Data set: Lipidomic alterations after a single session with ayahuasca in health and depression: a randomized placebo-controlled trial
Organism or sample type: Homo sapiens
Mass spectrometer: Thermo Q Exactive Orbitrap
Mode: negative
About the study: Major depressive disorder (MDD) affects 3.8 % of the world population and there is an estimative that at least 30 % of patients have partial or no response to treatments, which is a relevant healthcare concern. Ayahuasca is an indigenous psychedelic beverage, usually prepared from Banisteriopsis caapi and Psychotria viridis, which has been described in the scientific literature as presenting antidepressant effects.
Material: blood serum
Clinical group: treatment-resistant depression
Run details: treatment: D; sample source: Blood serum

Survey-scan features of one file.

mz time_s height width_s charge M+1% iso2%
363.0424 588 1.1e5 11 - - -
327.2542 588 1.1e5 16 - - -
194.9887 588 1.1e5 7 - - -
437.2767 588 1.1e5 4 - - -
241.1809 588 1.2e5 17 - - -
474.8544 589 1.4e5 12 - - -
336.9517 589 1.3e5 13 - - -
137.0274 590 3.7e5 7 - - -
345.1556 590 1.2e5 20 - - -
148.9702 590 1.1e5 6 - - -
314.9158 590 1.0e5 9 - - -
255.1239 590 9.3e4 7 - - -
235.9537 591 2.9e5 62 - - -
216.9886 591 1.5e5 5 - - -
227.1291 591 1.3e5 30 - - -
305.1607 591 1.1e5 5 - - -
215.1289 591 1.1e5 9 - - -
403.1973 591 1.5e5 11 - - -
415.2339 591 1.2e5 3 - - -
298.2468 591 9.1e4 9 - - -
157.0505 592 1.4e5 33 - - -
141.0921 592 1.3e5 8 - - -
419.2290 592 1.2e5 15 - - -
300.2627 593 1.5e5 15 - - -
216.0044 593 9.8e4 10 - - -
471.2907 594 1.5e5 7 - - -
378.9852 594 1.4e5 38 - - -
213.0155 594 1.3e5 7 - - -
459.2607 594 1.2e5 7 - - -
671.2960 594 3.3e5 8 - - -
778.5879 594 2.7e5 7 - - -
495.3438 594 2.0e5 8 - - -
271.2281 594 1.7e5 40 - - -
637.3060 594 1.7e5 15 - - -
360.0169 594 1.7e5 59 - - -
512.3273 594 1.4e5 17 - - -
635.3246 594 1.3e5 6 - - -
122.0328 594 1.1e5 7 - - -
693.2997 594 1.0e5 12 - - -
225.1132 594 9.9e4 4 - - -
412.9803 594 8.5e4 7 - - -
141.0112 595 2.4e5 23 - - -
227.1653 595 1.7e5 35 - - -
603.3069 595 1.6e5 9 - - -
531.2842 595 1.3e5 7 - - -
371.2075 595 1.3e5 7 - - -
827.5630 595 1.3e5 14 - - -
445.2438 595 1.0e5 4 - - -
178.0445 595 8.9e4 9 - - -
209.0671 596 1.6e5 15 - - -
126.9050 596 1.3e5 30 - - -
471.2809 596 1.2e5 5 - - -
317.1969 596 1.2e5 7 - - -
758.5798 596 1.0e5 3 - - -
621.3005 596 2.9e5 22 - - -
843.5859 596 2.1e5 16 - - -
217.0170 596 1.6e5 40 - - -
178.0956 596 1.3e5 9 - - -
742.3365 596 1.3e5 14 - - -
137.0275 597 4.5e5 14 - - -
169.9288 597 2.9e5 42 - - -
602.3105 598 3.7e5 19 - - -
867.5953 598 2.2e5 23 - - -
280.9741 598 1.7e5 14 - - -
311.2957 598 1.6e5 9 - - -
677.2905 598 1.5e5 5 - - -
437.2763 598 1.4e5 14 - - -
313.2388 598 1.1e5 4 - - -
697.3276 599 3.8e5 9 - - -
776.6154 599 3.8e5 4 - - -
922.5795 599 3.5e5 47 - - -
465.4309 599 1.7e5 15 - - -
693.2469 599 1.6e5 8 - - -
584.3839 599 1.5e5 8 - - -
343.1761 599 1.4e5 15 - - -
194.9280 599 1.3e5 5 - - -
486.3103 599 1.3e5 11 - - -
173.1182 599 1.2e5 11 - - -
645.5529 599 3.1e5 7 1 57 -
653.5832 599 1.8e5 12 - - -
686.5692 599 1.6e5 12 - - -
379.2520 599 1.2e5 7 - - -
126.9871 599 1.1e5 5 - - -
127.0401 599 9.5e4 6 - - -
327.2543 600 1.7e5 5 - - -
457.9988 600 1.4e5 6 - - -
149.0095 600 1.0e5 7 - - -
387.3303 600 9.9e4 5 - - -
644.5582 601 3.5e5 8 - - -
215.1288 601 1.3e5 7 - - -
168.0302 601 1.1e5 5 - - -
243.1603 601 1.1e5 7 - - -
998.5651 601 1.1e5 6 - - -
677.6094 601 1.3e5 10 - - -
433.2078 601 1.3e5 9 - - -
270.2520 601 1.3e5 6 - - -
619.5672 601 1.2e5 15 - - -
359.2077 601 1.1e5 4 - - -
866.5917 602 4.5e5 17 - - -
826.5606 602 2.2e5 29 - - -
